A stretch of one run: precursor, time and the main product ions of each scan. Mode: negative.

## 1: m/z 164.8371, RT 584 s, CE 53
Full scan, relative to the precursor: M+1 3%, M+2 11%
164.8372:100 79.9577:18 80.9656:1

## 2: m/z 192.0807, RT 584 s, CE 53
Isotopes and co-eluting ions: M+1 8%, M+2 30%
162.0407:100 72.9268:93 88.0415:92 98.1234:88

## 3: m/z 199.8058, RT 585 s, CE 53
162.8407:100 164.8372:92 199.8058:62 72.9433:19 91.9736:13 78.9853:11 120.1474:11 137.9323:10 68.0571:10 55.0139:10

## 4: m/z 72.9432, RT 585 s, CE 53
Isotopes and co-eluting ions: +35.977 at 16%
72.9430:100 69.5782:96 52.3607:94

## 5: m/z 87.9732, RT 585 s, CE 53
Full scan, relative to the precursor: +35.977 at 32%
83.9520:100 77.1382:90 84.4112:88 70.9719:83

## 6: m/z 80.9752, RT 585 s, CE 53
69.3246:100 52.7208:94 66.8154:89 53.0832:81

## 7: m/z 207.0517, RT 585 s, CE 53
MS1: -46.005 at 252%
87.0092:100 114.4507:69 91.9737:66 81.9645:60 141.4572:55 90.4554:55 90.4171:54 55.4096:52 131.4184:51 67.4131:47 59.5302:45

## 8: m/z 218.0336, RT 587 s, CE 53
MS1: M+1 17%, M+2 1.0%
128.1454:100 157.6200:99 200.4867:94 140.5214:91 79.1758:86 76.8181:82 69.5098:81 68.2517:77 51.3952:70 51.8725:64

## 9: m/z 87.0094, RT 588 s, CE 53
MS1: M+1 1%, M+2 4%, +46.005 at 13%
87.0094:100 55.5834:10 61.8589:9 65.0913:9

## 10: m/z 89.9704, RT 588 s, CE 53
86.6076:100

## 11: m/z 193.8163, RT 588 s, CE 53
70.9462:100 87.9733:23 164.0679:7 69.4658:6 59.6677:6 85.6734:6

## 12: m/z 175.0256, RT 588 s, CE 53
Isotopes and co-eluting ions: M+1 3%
87.0093:100 104.9757:26 74.2294:23 65.1939:23 70.0126:21 56.4524:19

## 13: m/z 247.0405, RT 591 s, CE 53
70.9463:100 101.0257:64 228.2472:56 94.9218:54 91.9766:52 89.9923:46

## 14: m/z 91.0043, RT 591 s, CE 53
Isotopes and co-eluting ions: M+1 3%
82.3469:100 80.8423:99 61.2195:97 86.6896:86 63.5583:82 62.7522:79 69.7345:78 76.6702:77 50.5273:76 55.1383:76 55.8709:69

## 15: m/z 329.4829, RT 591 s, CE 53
70.9461:100 215.2349:39 72.9433:38 91.9742:37 247.7216:36 87.9728:32 209.0678:31 138.1648:30 115.9883:29 64.0189:26

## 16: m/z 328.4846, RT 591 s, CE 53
91.9748:100 70.9461:86 187.8504:44 54.9840:34

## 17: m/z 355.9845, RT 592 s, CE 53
91.9733:100 193.3816:81 283.1206:79 86.2025:77 336.4603:74 99.8115:72 70.9461:71 85.5807:66 97.7393:64 97.6365:62

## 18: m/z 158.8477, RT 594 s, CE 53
158.8475:100 66.0240:9 131.2787:9 50.1747:9 65.5395:8 62.5415:8 53.8957:8 58.6270:7

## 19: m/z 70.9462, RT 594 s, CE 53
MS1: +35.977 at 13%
70.9462:100 50.7666:27 57.3635:23 60.0277:21 53.1333:21 55.6163:21

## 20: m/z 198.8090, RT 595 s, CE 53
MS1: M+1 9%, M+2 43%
151.1506:100 50.9981:79 61.9894:79 56.9726:77 50.0291:73

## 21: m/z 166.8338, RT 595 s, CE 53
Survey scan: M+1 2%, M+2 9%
166.8351:100 91.9736:26 99.2342:24 98.2131:21 107.7680:19 60.5038:18

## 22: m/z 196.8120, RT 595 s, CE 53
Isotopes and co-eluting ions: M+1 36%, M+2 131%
91.9745:100 170.5918:73 190.2385:70 162.6674:69 58.7339:64 131.9892:63 50.3440:61 50.7449:53

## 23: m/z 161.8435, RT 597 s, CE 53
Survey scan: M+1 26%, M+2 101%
161.8438:100 91.9731:42 135.0189:25 78.9927:24 78.9064:23

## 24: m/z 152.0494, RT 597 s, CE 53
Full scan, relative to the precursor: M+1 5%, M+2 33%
87.1438:100 81.9102:93 110.3000:90 76.3782:89 72.5868:76 62.5434:70

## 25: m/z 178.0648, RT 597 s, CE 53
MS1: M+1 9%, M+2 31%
136.6313:100 115.7751:96 125.9058:94 67.4240:87

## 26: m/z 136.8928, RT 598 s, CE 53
136.8927:100 93.0356:51 99.9269:41 109.9305:17

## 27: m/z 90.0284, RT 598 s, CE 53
90.0285:100 69.5046:4 88.0128:4

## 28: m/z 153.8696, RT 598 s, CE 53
105.2750:100 153.8687:98 136.0662:98 130.7326:98 63.7774:80

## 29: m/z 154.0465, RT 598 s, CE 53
114.8625:100 95.1507:98 71.6246:81 50.5075:62

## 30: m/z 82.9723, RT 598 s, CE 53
66.9592:100 75.5306:29 79.3435:28 50.8105:26

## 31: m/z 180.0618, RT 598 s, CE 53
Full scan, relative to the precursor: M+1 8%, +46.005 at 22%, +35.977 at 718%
163.0412:100 119.0517:94 72.0093:43 93.0355:42 107.9053:11 69.8899:10

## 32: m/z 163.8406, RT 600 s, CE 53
163.8409:100 59.6877:23 139.9830:21 113.4558:20 77.8200:20 79.0521:20 68.8104:19

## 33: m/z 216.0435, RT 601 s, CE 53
79.3931:100 184.7030:98 204.3165:96 127.4883:92 51.5949:88 69.1658:87 116.4932:86 93.5666:86 95.4813:86 85.3412:84 59.8709:77 57.2033:73 52.4110:67

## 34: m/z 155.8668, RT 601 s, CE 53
61.1725:100 52.9772:100 131.2286:97 84.4970:89 117.0174:85 55.1172:82 76.6566:80 75.7556:78 58.0171:77 54.2810:71

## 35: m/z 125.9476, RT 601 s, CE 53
72.9433:100 71.6759:49 76.3698:49 58.4745:42 59.5136:40

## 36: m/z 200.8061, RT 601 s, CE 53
130.9652:100 101.9197:99 112.0545:96 50.0800:75 50.0282:70

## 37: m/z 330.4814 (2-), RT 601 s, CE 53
91.9764:100 641.1325:99 89.9704:89 474.8180:87 78.0969:86 230.1132:82 54.8679:81 274.5982:80 311.4286:78 124.6739:76 190.5910:75 149.0739:69 179.2018:68 71.4724:67

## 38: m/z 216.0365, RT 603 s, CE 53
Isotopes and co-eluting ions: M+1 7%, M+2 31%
216.0360:100 132.8762:56 83.9606:52 53.9009:46

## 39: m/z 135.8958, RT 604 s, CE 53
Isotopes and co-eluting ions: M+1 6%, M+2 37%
135.8961:100 100.9273:42 75.0093:9 125.9502:8 128.0419:8 131.1136:7 68.9101:7

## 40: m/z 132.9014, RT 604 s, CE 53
115.0048:100 71.0140:67 132.9018:61 72.9933:17

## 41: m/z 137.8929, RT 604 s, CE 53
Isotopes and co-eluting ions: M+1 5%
137.8930:100 100.9267:55 121.6351:48 78.5022:47 96.6637:46 94.3388:45 100.5827:41 59.1641:40 57.4524:40

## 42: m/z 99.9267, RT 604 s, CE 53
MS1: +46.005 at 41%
99.9271:100 86.9854:21 53.7357:19 57.1402:18 88.2150:18

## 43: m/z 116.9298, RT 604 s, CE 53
73.0297:100 116.9302:21 99.9265:20 99.0096:10

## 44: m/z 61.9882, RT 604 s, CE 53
61.9882:100

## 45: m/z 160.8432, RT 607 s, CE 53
160.8432:100 85.0299:2 71.0139:1 59.0138:1 73.0297:1 113.0262:1 77.9230:1 57.0344:1 50.9310:1

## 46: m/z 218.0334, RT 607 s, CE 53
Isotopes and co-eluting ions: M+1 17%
110.0327:100 67.2473:99 104.4546:87 87.3639:83 96.0744:81 53.2372:72 50.1441:71

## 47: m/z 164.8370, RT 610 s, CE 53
164.8370:100 91.9744:5 127.5126:4 64.3935:4 79.3724:4 106.3023:4 117.4579:4 69.1613:4 84.6773:4 59.8121:3

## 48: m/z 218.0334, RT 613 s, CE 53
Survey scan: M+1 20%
134.4784:100 107.0339:94 73.6166:92 89.7554:86 51.0145:84

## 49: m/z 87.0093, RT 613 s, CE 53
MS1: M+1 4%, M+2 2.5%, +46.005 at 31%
87.0092:100 59.0136:8 72.9931:7 77.0312:4

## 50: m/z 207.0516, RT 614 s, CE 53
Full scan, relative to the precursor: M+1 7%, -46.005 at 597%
87.0095:100 161.0461:57 137.9781:57 113.1175:53 60.9936:51 105.9114:50

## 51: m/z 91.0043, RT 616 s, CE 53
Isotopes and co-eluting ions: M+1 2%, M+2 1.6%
70.7077:100 63.1172:90 69.9132:83 65.1618:83

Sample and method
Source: Rattus norvegicus
Instrument: Thermo Q Exactive Orbitrap
Study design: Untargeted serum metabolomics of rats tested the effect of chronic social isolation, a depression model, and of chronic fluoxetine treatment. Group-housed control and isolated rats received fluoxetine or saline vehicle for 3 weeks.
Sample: treatment: fluoxetine; time: 3 weeks treatment; material: serum; dose: 15 mg/kg/day; health: chronic social isolation (depression model)
Title: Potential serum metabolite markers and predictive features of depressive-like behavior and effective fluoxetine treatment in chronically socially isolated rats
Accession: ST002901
